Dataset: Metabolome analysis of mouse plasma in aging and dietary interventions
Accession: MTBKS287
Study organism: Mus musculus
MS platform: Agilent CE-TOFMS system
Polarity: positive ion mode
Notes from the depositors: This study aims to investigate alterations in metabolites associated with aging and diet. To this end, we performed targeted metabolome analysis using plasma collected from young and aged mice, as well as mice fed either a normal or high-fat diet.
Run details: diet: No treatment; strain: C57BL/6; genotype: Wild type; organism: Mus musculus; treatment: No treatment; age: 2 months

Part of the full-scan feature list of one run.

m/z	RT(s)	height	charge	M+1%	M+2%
93.050	736	4.5e3	-	-	-
116.108	737	5.8e3	-	-	-
66.314	737	6.7e3	-	-	-
182.038	737	2.8e3	-	-	-
251.073	738	2.5e3	-	-	-
100.076	739	2.7e3	-	-	-
66.860	740	3.5e3	-	-	-
67.437	741	2.2e3	-	-	-
55.037	742	1.0e4	-	-	-
64.017	742	2.7e3	-	-	-
67.541	742	2.3e3	-	-	-
66.160	743	1.2e4	-	-	-
66.700	743	3.9e3	-	-	-
146.119	743	2.9e3	-	-	-
87.084	743	2.4e3	-	-	-
162.990	743	4.3e3	-	-	-
84.962	743	2.6e3	-	-	-
65.771	744	1.2e4	-	-	-
68.017	745	4.1e3	-	-	-
165.008	745	2.8e3	-	-	-
201.112	745	2.4e3	-	-	-
66.827	747	3.6e3	-	-	-
117.010	747	2.8e3	-	-	-
67.266	747	2.7e3	-	-	-
197.229	747	2.3e3	-	-	-
297.245	748	2.7e3	-	-	-
66.742	749	3.9e3	-	-	-
66.672	752	4.1e3	-	-	-
87.080	752	2.5e3	-	-	-
68.071	753	2.7e3	-	-	-
66.019	753	8.4e3	-	-	-
116.997	753	4.4e3	-	-	-
67.025	753	3.1e3	-	-	-
182.033	753	3.0e3	-	-	-
129.033	755	1.2e4	-	-	-
66.432	756	5.6e3	-	-	-
107.072	756	3.8e3	-	-	-
66.974	756	3.2e3	-	-	-
118.061	756	2.5e3	-	-	-
87.084	757	2.4e3	-	-	-
66.361	757	6.1e3	-	-	-
64.020	757	2.5e3	-	-	-
135.024	761	3.8e3	-	-	-
139.050	761	4.3e3	-	-	-
77.047	762	5.2e3	-	-	-
93.053	762	4.6e3	-	-	-
210.137	763	9.0e3	-	-	-
68.018	763	4.2e3	-	-	-
98.020	763	2.4e3	-	-	-
165.015	767	2.8e3	-	-	-
385.290	767	2.8e3	-	-	-
65.996	767	8.8e3	-	-	-
297.238	767	2.5e3	-	-	-
67.337	767	2.4e3	-	-	-
66.615	768	4.5e3	-	-	-
201.112	768	2.3e3	-	-	-
66.540	769	5.1e3	-	-	-
68.068	769	2.7e3	-	-	-
107.068	770	3.8e3	-	-	-
67.209	770	3.0e3	-	-	-
67.313	770	2.6e3	-	-	-
83.149	770	2.4e3	-	-	-
117.008	771	2.8e3	-	-	-
65.939	771	9.4e3	-	-	-
182.033	772	3.0e3	-	-	-
297.245	772	2.4e3	-	-	-
68.997	773	5.8e3	-	-	-
64.947	773	2.3e3	-	-	-
66.474	775	5.1e3	-	-	-
162.990	775	3.9e3	-	-	-
147.041	777	9.1e3	-	-	-
68.022	778	3.8e3	-	-	-
65.996	779	8.7e3	-	-	-
116.996	779	5.4e3	-	-	-
84.962	779	2.9e3	-	-	-
297.239	779	2.6e3	-	-	-
66.333	781	6.4e3	-	-	-
125.039	781	2.8e3	-	-	-
66.160	781	1.2e4	-	-	-
68.071	782	2.6e3	-	-	-
66.794	783	3.6e3	-	-	-
66.907	783	3.2e3	-	-	-
182.033	783	3.0e3	-	-	-
97.171	785	7.3e3	-	-	-
66.841	785	3.5e3	-	-	-
65.921	785	9.4e3	-	-	-
66.024	786	8.5e3	-	-	-
425.219	788	6.7e3	-	-	-
355.281	789	5.8e3	-	-	-
64.980	789	2.6e3	-	-	-
66.286	789	7.5e3	-	-	-
138.582	789	3.3e3	-	-	-
66.230	791	8.0e3	-	-	-
116.986	791	4.1e3	-	-	-
68.019	791	4.0e3	-	-	-
66.903	791	3.3e3	-	-	-
66.427	792	5.7e3	-	-	-
107.072	792	3.5e3	-	-	-
66.390	793	5.9e3	-	-	-
385.298	793	2.2e3	-	-	-
182.038	793	3.0e3	-	-	-
116.996	794	5.5e3	-	-	-
162.990	795	4.0e3	-	-	-
251.073	795	2.9e3	-	-	-
64.018	795	2.8e3	-	-	-
297.239	795	2.7e3	-	-	-
65.939	796	9.5e3	-	-	-
67.389	797	2.4e3	-	-	-
83.149	798	2.4e3	-	-	-
66.681	799	4.2e3	-	-	-
67.418	799	2.3e3	-	-	-
165.014	801	2.5e3	-	-	-
164.984	801	2.3e3	-	-	-
101.012	803	3.0e3	-	-	-
183.211	803	2.3e3	-	-	-
51.106	803	2.3e3	-	-	-
66.160	806	1.3e4	-	-	-
68.016	806	4.6e3	-	-	-
116.986	806	4.5e3	-	-	-
309.171	806	3.8e3	-	-	-
67.166	806	3.4e3	-	-	-
297.238	806	2.6e3	-	-	-
144.140	807	6.5e3	-	-	-
93.050	807	4.2e3	-	-	-
67.026	807	3.2e3	-	-	-
67.342	807	2.4e3	-	-	-
251.079	807	2.4e3	-	-	-
151.094	808	5.0e3	-	-	-
129.033	809	1.2e4	-	-	-
66.230	809	8.1e3	-	-	-
165.014	809	2.9e3	-	-	-
116.996	811	5.8e3	-	-	-
107.069	811	3.5e3	-	-	-
164.984	811	2.6e3	-	-	-
130.157	811	4.5e3	-	-	-
66.752	811	3.8e3	-	-	-
385.291	812	2.4e3	-	-	-
66.253	813	7.4e3	-	-	-
66.493	813	5.1e3	-	-	-
66.644	813	4.3e3	-	-	-
413.323	813	3.8e3	-	-	-
87.081	813	2.9e3	-	-	-
309.169	814	1.0e4	-	-	-
65.977	814	8.9e3	-	-	-
101.009	814	2.6e3	-	-	-
133.075	816	1.1e4	1	14	-
154.058	816	2.3e3	-	-	-
66.728	818	3.9e3	-	-	-
311.254	819	4.7e3	-	-	-
182.038	819	2.5e3	-	-	-
68.071	820	2.5e3	-	-	-
107.072	821	3.7e3	-	-	-
66.898	821	3.4e3	-	-	-
83.149	821	2.3e3	-	-	-
311.260	821	4.0e3	-	-	-
66.846	821	3.6e3	-	-	-
66.657	822	4.5e3	-	-	-
64.020	822	2.7e3	-	-	-
66.474	823	5.4e3	-	-	-
66.630	823	4.3e3	-	-	-
66.988	823	3.1e3	-	-	-
66.813	823	3.8e3	-	-	-
295.154	823	2.8e3	-	-	-
64.980	823	2.7e3	-	-	-
67.436	823	2.3e3	-	-	-
107.069	824	3.3e3	-	-	-
135.025	825	3.6e3	-	-	-
162.990	825	4.2e3	-	-	-
165.008	825	2.9e3	-	-	-
163.993	825	2.4e3	-	-	-
135.029	826	3.9e3	-	-	-
182.033	826	3.0e3	-	-	-
297.239	827	2.4e3	-	-	-
93.050	828	4.3e3	-	-	-
297.245	828	2.7e3	-	-	-
68.067	828	2.6e3	-	-	-
67.162	829	3.4e3	-	-	-
101.009	829	2.9e3	-	-	-
66.606	829	4.5e3	-	-	-
66.168	830	1.2e4	-	-	-
66.709	831	3.9e3	-	-	-
64.975	831	2.7e3	-	-	-
224.151	831	8.9e3	-	-	-
112.039	831	3.1e3	-	-	-
64.840	831	2.2e3	-	-	-
311.260	833	3.5e3	-	-	-
64.980	836	2.8e3	-	-	-
83.149	836	2.3e3	-	-	-
67.422	838	2.3e3	-	-	-
65.790	839	1.2e4	-	-	-
93.053	839	4.3e3	-	-	-
385.290	839	2.4e3	-	-	-
68.081	839	2.3e3	-	-	-
162.990	840	3.5e3	-	-	-
251.073	840	2.8e3	-	-	-
64.019	840	2.3e3	-	-	-
66.738	841	4.0e3	-	-	-
68.019	841	3.8e3	-	-	-
165.008	841	2.7e3	-	-	-
116.996	841	4.9e3	-	-	-
